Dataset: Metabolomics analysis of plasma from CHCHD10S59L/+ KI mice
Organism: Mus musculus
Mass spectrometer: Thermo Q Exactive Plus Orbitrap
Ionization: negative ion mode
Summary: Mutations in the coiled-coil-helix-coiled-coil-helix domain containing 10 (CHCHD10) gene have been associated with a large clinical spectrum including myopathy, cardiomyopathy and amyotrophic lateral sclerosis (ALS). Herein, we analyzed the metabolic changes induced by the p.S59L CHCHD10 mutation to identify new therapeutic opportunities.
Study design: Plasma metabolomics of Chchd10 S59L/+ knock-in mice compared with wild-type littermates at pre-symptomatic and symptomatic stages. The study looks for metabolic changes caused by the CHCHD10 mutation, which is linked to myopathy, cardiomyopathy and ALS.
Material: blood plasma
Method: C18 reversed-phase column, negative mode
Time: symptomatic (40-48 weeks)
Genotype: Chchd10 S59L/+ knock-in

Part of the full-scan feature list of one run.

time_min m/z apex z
7.25 244.119 9.1e5 1
7.25 226.108 3.0e5 -
7.29 273.146 1.6e5 -
7.29 201.076 4.2e5 1
7.29 314.173 2.3e5 1
7.30 363.026 2.2e5 1
7.30 111.080 2.4e5 -
7.30 317.021 1.9e5 -
7.30 272.024 1.8e5 -
7.30 308.073 1.5e5 -
7.30 230.057 1.5e5 -
7.31 180.033 7.3e5 1
7.31 203.092 3.8e5 1
7.31 302.056 1.5e5 -
7.33 118.926 2.9e5 -
7.37 341.088 5.6e5 1
7.38 118.926 2.6e5 -
7.39 217.017 4.1e5 1
7.40 131.070 3.7e5 -
7.41 118.926 2.9e5 -
7.41 220.119 2.4e5 -
7.41 114.933 5.3e5 -
7.43 203.886 1.5e5 -
7.44 211.918 2.1e5 -
7.44 788.868 1.6e5 2
7.44 202.108 1.6e5 -
7.44 201.889 2.3e5 -
7.46 332.126 2.7e5 1
7.47 170.082 5.6e5 1
7.47 246.992 3.4e5 -
7.47 118.926 2.8e5 -
7.47 252.979 1.9e5 -
7.48 738.344 4.6e5 2
7.48 317.092 2.2e5 1
7.48 232.000 1.8e5 -
7.50 118.926 3.0e5 -
7.53 202.018 1.7e5 -
7.54 456.272 2.2e5 1
7.55 181.048 5.1e5 1
7.55 243.135 4.2e5 1
7.55 151.039 2.6e5 1
7.55 203.056 2.1e5 -
7.55 107.049 3.5e5 -
7.55 202.108 2.1e5 -
7.56 236.930 1.5e5 -
7.60 165.019 2.8e5 -
7.60 118.926 2.7e5 -
7.60 321.112 1.5e5 -
7.62 285.135 1.9e5 -
7.62 331.140 2.7e5 -
7.62 200.986 2.6e5 1
7.63 318.961 1.5e5 -
7.63 328.990 2.7e5 1
7.65 103.039 1.8e5 -
7.65 118.926 2.9e5 -
7.69 295.140 2.9e5 1
7.69 179.071 1.7e5 -
7.69 216.124 2.4e5 1
7.70 235.072 6.9e5 1
7.70 190.050 1.7e5 -
7.72 118.926 2.7e5 -
7.73 178.977 1.9e5 -
7.74 188.092 2.9e5 -
7.76 99.925 8.6e5 -
7.76 118.926 2.8e5 -
7.76 299.198 1.5e5 1
7.76 327.073 5.8e5 1
7.76 260.054 2.8e5 1
7.78 117.918 3.0e5 -
7.78 230.997 4.0e5 -
7.78 244.119 3.5e5 -
7.79 118.926 2.7e5 -
7.80 233.103 2.4e5 -
7.81 171.066 1.8e5 -
7.82 212.093 4.7e5 1
7.83 118.926 3.0e5 -
7.84 261.008 2.5e5 1
7.84 258.135 6.4e5 1
7.86 412.175 2.4e5 -
7.87 93.033 3.1e5 -
7.90 226.070 3.2e5 -
7.90 93.033 4.2e5 -
7.90 173.990 2.4e5 -
7.91 118.926 2.9e5 -
7.91 250.072 1.8e5 -
7.91 117.918 3.0e5 -
7.92 302.950 1.7e5 -
7.92 226.108 6.2e5 1
7.92 134.894 5.4e5 -
7.92 240.979 5.1e5 1
7.92 93.033 3.9e5 -
7.94 679.248 4.4e5 2
7.94 319.113 1.6e5 -
7.95 93.033 3.5e5 1
7.95 121.028 2.3e5 -
7.97 203.092 4.1e5 -
8.00 260.151 4.0e5 1
8.00 199.058 2.0e5 -
8.00 114.933 5.1e5 -
8.02 223.181 8.1e5 -
